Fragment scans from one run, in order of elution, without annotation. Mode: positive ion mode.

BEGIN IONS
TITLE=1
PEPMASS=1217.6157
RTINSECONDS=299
217.1156 999
864.4081 610
763.3607 532
547.2845 519
1140.5431 472
1211.5889 341
764.3596 325
865.4032 265
218.1204 254
460.2568 250
977.4825 229
373.2185 228
676.3284 201
1106.5344 189
1163.0789 172
1164.0627 172
966.9803 166
1141.5569 156
461.2540 152
866.4183 140
419.2293 137
548.2878 137
978.5011 134
975.4641 131
677.3398 130
976.4870 125
824.9277 120
1108.5461 118
1164.5874 113
272.1577 113
630.2751 112
1107.5613 109
326.1096 108
435.2207 107
1163.5792 105
235.1035 102
END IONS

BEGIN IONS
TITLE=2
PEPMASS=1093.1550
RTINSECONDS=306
258.1439 999
567.2018 778
120.0798 706
568.2070 321
812.4135 275
426.2363 211
259.1476 210
385.1320 192
1039.5404 184
813.4128 161
1040.5455 158
472.1859 150
549.1967 146
683.3712 143
262.0869 142
698.2430 131
427.2375 129
183.0773 125
569.2109 117
386.1432 115
554.3295 112
200.1396 111
221.1247 111
345.1526 111
513.2206 107
198.0835 107
355.1201 104
271.1094 102
393.1693 100
359.1710 96
136.0793 93
213.0818 88
230.1153 85
329.1731 84
644.2516 82
104.0515 81
END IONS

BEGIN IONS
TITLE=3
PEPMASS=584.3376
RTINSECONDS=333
184.0734 999
566.3196 182
104.1065 178
86.0996 51
558.0223 42
104.1399 38
523.2397 38
124.9951 38
420.6657 37
568.3309 34
215.1309 34
245.0696 31
548.3138 31
350.0794 29
493.9913 28
513.7393 28
318.2405 28
298.9086 27
101.1082 27
247.0899 27
291.1489 27
324.8801 26
196.0938 25
348.1163 25
179.1063 25
464.8977 25
260.9555 24
269.0980 24
174.8799 23
349.1494 23
428.8774 23
176.1180 23
407.0649 22
567.3276 22
546.2741 22
END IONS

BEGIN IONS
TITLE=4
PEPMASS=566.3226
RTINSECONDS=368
184.0726 999
104.1074 126
566.3223 118
86.0975 48
125.0014 47
185.0753 46
473.1915 45
476.2354 42
184.0386 39
475.6718 39
159.1159 37
338.2748 35
87.1012 32
126.0027 30
385.2657 30
548.3162 29
248.0384 27
444.9598 26
208.9699 26
199.0419 26
163.0217 25
127.0032 25
549.3203 24
86.0753 23
174.1389 23
349.2534 22
476.0157 22
477.1928 22
455.1935 22
91.0401 22
471.1709 22
332.0202 21
451.2452 21
470.0264 21
505.0836 21
269.2303 20
END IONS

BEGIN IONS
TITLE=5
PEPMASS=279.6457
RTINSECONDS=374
190.9607 999
124.9986 536
184.0712 512
216.9785 329
136.9307 228
154.9377 165
104.1064 157
172.9520 155
180.9557 153
208.9768 138
228.9799 121
240.0968 119
162.9447 98
198.9682 94
163.0196 92
149.0110 88
181.0274 85
139.0276 85
165.0074 77
98.9866 73
159.0301 55
234.9819 53
112.9918 52
81.0707 51
246.9947 51
217.9901 50
187.0353 48
86.0946 47
192.9593 47
205.9436 47
110.9752 47
229.0773 47
117.0732 46
128.9874 46
215.0560 45
200.9993 44
END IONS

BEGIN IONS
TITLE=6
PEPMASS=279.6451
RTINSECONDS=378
184.0722 999
190.9623 698
216.9780 592
104.1092 402
124.9987 319
136.9305 243
162.9461 222
172.9498 196
167.0216 194
198.9684 193
154.9413 182
192.9571 158
149.0098 157
180.9560 141
131.0003 120
112.9914 117
246.9892 115
98.9858 101
240.0940 96
210.9701 92
118.9206 87
228.9740 86
181.0253 86
208.9733 85
95.0861 69
135.9218 58
86.0983 57
163.0133 54
254.9955 48
240.0266 44
185.0767 44
166.9377 42
194.9579 41
166.0597 39
217.9783 38
258.0356 38
END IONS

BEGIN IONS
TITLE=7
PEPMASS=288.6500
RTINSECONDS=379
184.0724 999
256.0038 486
214.9396 478
237.9903 456
104.1075 297
124.9984 287
216.9795 280
196.9295 239
190.9613 201
188.9215 195
274.0131 195
240.0995 164
232.9482 139
181.0253 128
167.0212 119
162.9442 119
185.0735 103
206.9285 102
178.9173 101
270.9635 100
272.9867 98
252.9557 92
86.0977 88
149.0107 82
228.9757 79
112.9891 78
198.9575 77
231.9273 76
257.0043 64
170.9120 58
254.0045 57
208.9771 52
130.9951 50
186.9308 50
172.9507 48
208.9296 48
END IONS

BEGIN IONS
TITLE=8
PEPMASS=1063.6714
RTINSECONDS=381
520.3384 999
544.3383 810
542.3223 559
184.0723 426
483.2480 340
104.1072 285
543.3228 225
545.3398 217
521.3439 208
1063.6683 201
484.2501 96
1061.6495 63
502.3286 60
546.3433 57
526.3276 41
566.3184 30
185.0735 22
522.3470 20
258.1065 19
623.4393 15
647.4376 15
534.3547 13
527.3323 11
520.4420 11
1039.6711 10
END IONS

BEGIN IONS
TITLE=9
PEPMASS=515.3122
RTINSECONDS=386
313.2723 999
146.9812 604
459.2453 530
240.0972 183
104.1063 128
239.2339 81
314.2723 77
184.0714 60
86.0971 59
164.9908 56
257.2468 51
216.9770 49
335.2518 47
515.3156 39
124.9996 37
460.2545 24
364.0199 23
151.1475 22
241.0994 22
478.3269 22
123.1166 22
478.2543 22
212.0511 22
322.9551 20
359.1884 19
296.9400 19
109.1005 18
203.0492 18
467.2048 18
334.9583 17
272.9988 17
275.2561 16
95.0848 16
331.2122 15
304.9498 15
221.2251 14
END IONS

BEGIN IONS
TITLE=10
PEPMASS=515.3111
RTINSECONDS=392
459.2453 999
313.2714 274
104.1069 269
146.9803 148
478.3252 93
460.2488 63
184.0713 41
216.9765 41
240.0970 28
515.3123 25
485.7756 25
479.3303 24
415.2207 21
449.1946 21
314.2759 21
437.1957 19
478.2591 19
86.0975 19
334.9581 17
467.2056 14
419.2532 14
180.9556 14
181.0257 13
163.0141 13
486.2723 11
164.9905 10
END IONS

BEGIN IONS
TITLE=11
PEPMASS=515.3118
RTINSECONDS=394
459.2460 999
104.1074 265
313.2714 259
146.9807 145
478.3258 110
216.9771 55
460.2494 53
184.0704 51
485.7733 42
415.2195 37
479.3308 33
515.3095 29
240.0987 23
86.0982 22
478.2615 20
314.2757 20
334.9586 16
437.1935 16
164.9901 15
449.1931 15
467.2070 15
105.1106 14
180.9572 13
486.2755 13
296.9441 13
190.9604 12
475.2112 12
419.2514 12
228.9773 12
176.9899 11
198.9662 11
162.9449 10
END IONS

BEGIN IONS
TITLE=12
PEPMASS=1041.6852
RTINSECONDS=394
496.3376 999
546.3521 874
184.0717 482
518.3199 313
104.1071 249
547.3578 238
497.3423 228
1041.6870 220
544.3339 109
459.2460 97
519.3217 81
528.3400 53
478.3262 51
548.3611 41
545.3394 41
185.0750 39
498.3501 39
460.2486 26
485.2633 25
1039.6736 24
510.3524 24
520.3226 20
1013.6519 19
522.3527 19
105.1054 17
313.2741 16
486.2662 16
479.3344 14
599.4424 11
198.0868 11
653.3518 10
END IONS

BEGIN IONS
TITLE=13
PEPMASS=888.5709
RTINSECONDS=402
544.3360 999
485.2615 693
545.3379 269
486.2653 199
104.1070 163
184.0713 104
546.3486 33
487.2633 26
146.9836 25
105.1138 22
522.3574 16
339.2924 12
568.2910 12
568.7963 12
377.0948 11
517.7441 11
568.3289 11
517.2475 10
END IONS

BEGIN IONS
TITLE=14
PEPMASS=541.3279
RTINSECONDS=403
485.2615 999
104.1069 228
339.2880 221
146.9803 183
486.2644 78
184.0728 63
216.9786 47
504.3426 41
475.2101 32
340.2945 24
505.3477 24
296.9411 19
511.7919 16
441.2364 16
273.0067 15
121.1022 15
541.3311 15
177.1631 14
512.2859 13
164.9951 12
135.1182 11
203.0442 11
457.1971 10
END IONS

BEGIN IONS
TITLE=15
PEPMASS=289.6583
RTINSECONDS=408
184.0722 999
214.9402 483
216.9759 473
256.0019 404
167.0235 387
104.1067 330
237.9901 252
190.9621 240
196.9279 231
210.9659 212
172.9513 209
240.0987 193
149.0111 190
228.9754 190
125.0016 161
188.9233 149
206.9310 138
272.9882 138
274.0115 125
240.9509 119
226.0002 115
136.9302 112
252.9511 111
163.0111 106
131.0013 101
270.9621 96
232.9479 96
112.9924 95
223.9970 95
180.9547 88
154.9472 84
244.0183 84
258.0088 81
231.9260 74
249.9893 69
210.9249 67
END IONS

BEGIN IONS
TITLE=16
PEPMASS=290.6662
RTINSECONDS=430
184.0731 999
190.9591 542
216.9759 533
104.1072 435
228.9778 376
167.0219 326
136.9293 260
154.9410 212
149.0093 208
125.0001 173
180.9527 170
234.9884 158
198.9669 150
112.9908 148
254.9937 97
192.9598 90
244.0294 87
162.9432 85
163.0204 82
172.9503 82
276.0524 74
226.0130 67
208.9736 64
246.9888 61
118.9174 60
105.1131 58
139.0353 58
118.9348 57
141.9748 57
214.9365 54
217.0124 54
174.9947 52
178.9170 50
238.9966 48
135.9238 47
208.0086 44
END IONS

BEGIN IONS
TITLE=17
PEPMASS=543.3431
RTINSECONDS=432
487.2776 999
104.1069 242
341.3034 195
146.9808 126
488.2816 86
506.3575 66
184.0726 25
443.2490 25
507.3637 23
543.3424 20
342.3060 20
216.9772 20
86.0981 19
240.0979 16
506.2867 15
513.8040 13
477.2263 11
334.9604 11
514.3119 11
END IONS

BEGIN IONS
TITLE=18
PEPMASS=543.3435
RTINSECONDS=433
487.2782 999
104.1073 246
341.3028 231
146.9817 138
488.2823 81
506.3599 62
184.0709 32
86.0969 28
443.2516 27
342.3044 22
543.3447 21
216.9773 17
513.8074 17
506.2936 16
240.0989 16
495.2413 14
507.3599 14
254.9936 13
514.3104 12
477.2264 12
176.9897 11
END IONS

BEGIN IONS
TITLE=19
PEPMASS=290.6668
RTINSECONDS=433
184.0705 999
216.9780 458
190.9615 437
104.1068 422
180.9558 270
246.9864 154
126.0035 140
198.9648 127
118.9232 126
228.9736 125
124.9974 113
258.0375 97
136.9272 93
130.9998 87
168.0262 87
172.9496 82
102.0929 79
186.0853 73
230.9936 73
192.9556 71
181.1030 71
167.0211 69
112.9905 68
174.9783 67
193.0540 65
224.1102 65
149.0087 63
151.0232 62
162.9465 62
233.1823 59
240.0298 59
210.9722 58
249.9705 58
105.1107 57
178.9496 57
102.9277 55
END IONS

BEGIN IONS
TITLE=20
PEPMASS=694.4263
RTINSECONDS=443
184.0726 999
694.4240 114
185.0769 101
186.0747 37
500.7193 29
376.1648 24
514.4592 24
146.9848 23
283.2617 23
326.2322 22
638.4523 21
410.1724 21
311.1493 20
546.8824 20
328.0105 19
337.1060 19
354.2942 19
476.6735 19
290.1872 19
637.3311 18
399.1149 18
497.1591 17
220.1284 17
580.2095 17
599.5738 17
687.0412 17
266.2102 16
460.7237 16
229.0481 16
395.2455 16
481.3233 16
239.2589 16
426.2381 16
444.8323 16
335.1273 16
203.0119 15
END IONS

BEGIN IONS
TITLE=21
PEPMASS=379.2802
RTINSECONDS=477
379.2790 999
174.9903 178
170.9949 150
336.1733 106
189.0103 100
140.9828 97
187.0088 96
172.9904 91
142.9938 86
183.0338 76
184.0706 73
337.1969 72
226.0417 67
144.9927 67
185.0143 66
201.0024 66
199.0251 63
337.1723 63
340.2187 63
125.0026 59
165.0018 57
222.0828 57
249.1714 56
295.0941 54
239.0505 52
131.0014 51
163.0016 51
173.0131 48
227.0540 48
117.0627 47
151.0044 47
236.1056 47
357.2301 46
129.0136 45
193.0646 45
255.0696 45
END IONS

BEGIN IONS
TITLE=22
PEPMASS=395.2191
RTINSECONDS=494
189.0038 999
174.9891 933
148.9599 540
170.9938 520
176.9834 440
173.0072 408
177.0025 403
199.0241 401
185.0092 374
191.0139 313
130.9999 306
149.0098 298
313.1649 296
158.9966 260
367.1980 247
145.0127 244
116.9826 236
179.0021 206
349.1905 202
181.0515 201
161.0093 192
327.1572 190
175.0242 185
195.0675 181
167.0367 170
175.9906 164
142.9978 162
157.0149 158
163.0036 150
171.0293 150
158.9727 149
153.0190 148
365.1943 137
347.1923 134
217.0404 132
201.0209 128
END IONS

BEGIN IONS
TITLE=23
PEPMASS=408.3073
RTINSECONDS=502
250.1763 999
164.1036 210
206.1496 185
178.1179 155
192.1348 145
251.1797 133
150.0884 104
136.0703 91
108.0419 74
122.0568 72
94.0270 71
236.1587 57
179.1199 49
206.1119 42
248.1569 41
264.2683 41
379.3047 37
95.0293 36
194.1188 35
193.1373 35
266.1721 34
220.1640 33
299.0622 32
318.2805 29
378.2962 28
207.1480 27
184.0741 27
262.2525 27
352.7549 24
267.1730 23
206.0337 23
166.0629 22
361.1609 21
221.1698 21
124.0624 21
151.0913 21
END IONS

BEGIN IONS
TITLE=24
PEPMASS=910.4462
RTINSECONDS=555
305.9794 999
910.4452 701
184.0704 284
306.9806 194
479.3372 77
307.9785 72
908.4431 60
283.0177 60
123.1138 59
285.0137 51
836.5646 46
711.2725 45
283.9957 43
269.2198 42
504.3396 42
266.0073 41
185.0633 40
810.5244 40
109.1016 37
505.3443 37
712.1606 36
293.9812 36
125.0031 35
424.0307 35
613.3483 35
288.9781 35
596.4154 35
186.0758 34
793.4985 34
240.1595 33
474.2007 33
285.9985 32
432.0041 31
509.0460 31
606.4611 31
691.2430 31
END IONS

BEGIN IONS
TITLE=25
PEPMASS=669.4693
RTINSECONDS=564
669.4708 999
333.2025 586
227.1271 117
389.2336 89
169.0598 70
367.2436 60
255.2526 56
142.9394 54
254.2902 54
390.2269 54
179.9687 54
171.1020 53
173.1239 52
296.2203 52
136.1180 51
337.2710 50
366.1635 50
282.8531 47
END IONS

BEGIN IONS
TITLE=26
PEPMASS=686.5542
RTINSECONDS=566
250.2520 999
238.2544 148
251.2558 136
268.2600 99
506.4837 97
184.0722 79
264.2642 45
490.5047 44
105.0703 32
488.4793 32
668.5388 31
252.2608 31
265.2664 29
149.1352 22
239.2532 21
670.5493 20
328.0288 19
477.4903 19
508.5035 18
310.2812 18
393.9559 17
142.9344 17
256.2634 17
507.4883 17
257.2656 17
338.2711 16
430.3313 16
359.0297 16
107.0874 16
489.4706 16
142.0685 16
165.1696 16
195.0978 15
121.0980 14
669.5364 14
201.1609 14
END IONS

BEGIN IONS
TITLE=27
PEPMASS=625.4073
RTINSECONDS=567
622.0282 999
623.0322 287
540.0069 141
558.0174 54
541.0049 39
478.0023 25
393.9680 24
331.9572 22
478.9922 20
475.9856 18
455.9808 18
332.9539 17
351.9627 16
269.9372 16
559.0176 15
411.9791 12
415.9794 11
290.9236 11
371.9625 11
222.8755 11
168.0002 11
END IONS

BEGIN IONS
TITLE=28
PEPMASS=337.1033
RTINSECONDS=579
337.1019 999
121.1036 754
173.1115 486
188.9845 481
252.1332 462
158.1490 449
268.1421 449
284.3026 449
300.1935 449
184.1686 435
102.0893 389
216.8576 379
220.1092 365
END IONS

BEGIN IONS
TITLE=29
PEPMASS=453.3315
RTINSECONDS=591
187.0349 999
453.3370 185
188.0383 161
109.0812 60
270.3166 51
205.0604 47
105.0666 44
299.1130 44
381.2512 41
191.1785 38
184.0720 37
216.2013 35
393.2285 34
136.0491 33
END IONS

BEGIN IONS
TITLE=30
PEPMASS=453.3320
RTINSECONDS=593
187.0348 999
453.3340 155
205.0462 109
451.2598 72
188.0376 65
267.1239 39
212.2005 37
97.1140 36
313.2702 36
108.0276 36
269.0995 33
187.0967 32
END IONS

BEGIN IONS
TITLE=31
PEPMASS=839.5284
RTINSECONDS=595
184.0717 999
663.4887 276
664.5039 108
836.5398 79
837.5439 75
689.3744 67
185.0760 54
86.0999 48
654.4802 47
839.5289 46
651.7122 45
653.4718 44
145.0347 40
294.2076 39
175.1364 38
654.6091 38
407.2495 36
835.6795 34
781.2740 34
339.2827 34
690.4143 31
117.0918 31
288.1707 31
313.2822 29
106.0258 29
198.8639 29
276.2024 29
381.1641 28
277.0714 28
161.0179 27
146.9770 26
532.3580 26
526.3197 26
137.1277 25
778.4875 25
337.2682 25
END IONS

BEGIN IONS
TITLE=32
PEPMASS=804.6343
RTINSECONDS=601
264.2681 999
184.0730 323
265.2722 187
282.2784 137
624.5754 108
786.6161 96
252.2675 91
606.5608 58
787.6271 51
625.5706 48
253.2665 35
185.0717 27
283.2814 26
382.2670 25
266.2744 24
685.4833 23
607.5717 23
784.6069 22
788.6214 22
259.9480 21
233.1726 21
275.2048 21
97.1013 20
345.3683 19
149.0868 18
802.6085 18
309.1347 18
243.2119 18
750.1603 18
351.1754 17
404.3483 17
186.1541 17
778.4775 17
109.0991 17
748.5009 17
608.5568 16
END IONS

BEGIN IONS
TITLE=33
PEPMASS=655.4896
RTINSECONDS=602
655.4918 999
653.3878 358
317.2073 315
373.2328 149
135.1134 123
601.5142 92
187.1535 91
97.1051 79
318.2153 73
653.4622 72
193.1140 70
171.0224 65
301.1648 63
377.1805 62
413.1519 61
109.1077 60
318.3029 58
137.1372 57
268.8208 55
151.1439 52
264.2656 52
245.2295 52
END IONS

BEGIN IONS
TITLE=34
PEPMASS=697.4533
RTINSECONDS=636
639.4966 999
640.5048 501
383.3273 161
311.2949 90
641.5233 82
638.1959 81
267.1117 70
214.1702 69
270.9890 66
384.3463 62
283.2973 59
129.0693 58
337.2926 55
296.1065 55
385.3301 55
END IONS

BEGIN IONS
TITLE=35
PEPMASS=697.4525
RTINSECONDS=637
639.4928 999
640.5050 312
384.3372 109
359.2526 55
337.2697 52
360.2513 44
641.4869 44
225.0351 43
117.0892 40
604.9434 38
383.3263 37
397.3402 34
496.2694 34
636.3519 34
283.2761 33
690.9490 32
END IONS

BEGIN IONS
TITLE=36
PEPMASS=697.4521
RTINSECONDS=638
639.4959 999
640.5015 302
337.2644 107
641.5170 97
359.2521 59
175.1275 56
80.9459 51
245.2296 48
509.2966 46
604.3968 44
END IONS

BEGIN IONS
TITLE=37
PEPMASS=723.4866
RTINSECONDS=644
551.3272 999
495.2637 845
607.3898 752
663.4516 493
552.3309 333
608.3939 280
496.2670 259
664.4543 180
439.2016 164
685.4332 138
440.2013 66
609.3956 60
553.3337 58
665.4583 53
497.2721 35
383.1420 23
686.4376 22
554.3387 16
498.2672 12
384.1462 10
END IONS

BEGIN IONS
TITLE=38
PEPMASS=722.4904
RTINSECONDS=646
495.2651 999
551.3262 949
607.3890 591
552.3310 270
663.4531 267
496.2705 208
439.2029 198
608.3934 196
664.4578 95
553.3342 90
685.4296 56
383.1355 52
497.2671 41
440.2039 36
665.5040 35
609.3987 23
679.4584 15
363.1894 14
665.4462 14
513.2658 14
675.9570 12
380.2671 12
561.9839 11
608.5438 11
551.2423 10
495.4466 10
END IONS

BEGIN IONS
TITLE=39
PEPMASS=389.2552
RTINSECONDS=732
184.0731 999
387.2446 132
259.9930 101
171.0286 69
133.9719 66
104.1058 63
234.0477 62
328.8148 61
342.7931 60
166.9969 59
257.9954 57
124.9947 55
184.0017 55
196.0235 54
331.8238 54
256.0012 53
247.8877 50
90.9492 49
151.9856 49
180.9812 49
347.1711 48
182.0055 47
274.8358 46
231.9262 45
273.9914 45
223.7872 44
293.8143 44
202.0487 41
314.7938 41
326.7956 41
169.0224 41
258.0438 41
116.9654 39
165.8802 39
274.0597 39
163.9668 38
END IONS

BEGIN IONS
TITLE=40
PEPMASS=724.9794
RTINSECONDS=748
701.9594 999
703.9584 259
711.9570 167
683.9460 163
702.9602 159
582.0171 121
681.9698 114
685.9520 96
713.9476 93
622.0206 73
602.0233 52
583.0302 48
661.9406 46
664.9592 46
682.9525 44
621.9496 41
724.9823 40
621.9818 39
496.9742 37
695.9597 36
132.9665 35
215.0293 34
151.1096 31
211.8995 31
540.1543 31
639.9567 30
149.0619 29
556.1858 28
140.0706 28
235.9028 28
549.1307 28
712.9503 27
248.9797 27
704.9617 27
315.8911 27
572.6177 26
END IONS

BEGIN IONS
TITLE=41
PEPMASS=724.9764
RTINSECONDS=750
701.9648 999
703.9595 240
582.0153 155
683.9453 142
702.9707 124
711.9574 121
681.9641 93
685.9539 93
704.9656 75
713.9634 57
639.9495 46
617.9793 46
622.0375 36
715.9984 35
602.0433 34
637.9453 33
357.1729 32
599.9382 31
176.0044 29
677.9537 28
168.0066 28
210.9719 28
657.5749 28
478.7920 27
494.8268 26
208.9795 26
618.5984 26
712.9599 26
231.9025 25
449.7286 25
700.1213 25
590.1802 25
549.7194 25
355.9548 24
166.9487 24
105.1016 24
END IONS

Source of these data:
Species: Mus musculus
Instrument: impact
Sample: method: C18 RP-UHPLC, Bruker Maxis Impact, positive ESI; extract: methanol-water (1:1); material: caecum tissue; health: colorectal cancer
Data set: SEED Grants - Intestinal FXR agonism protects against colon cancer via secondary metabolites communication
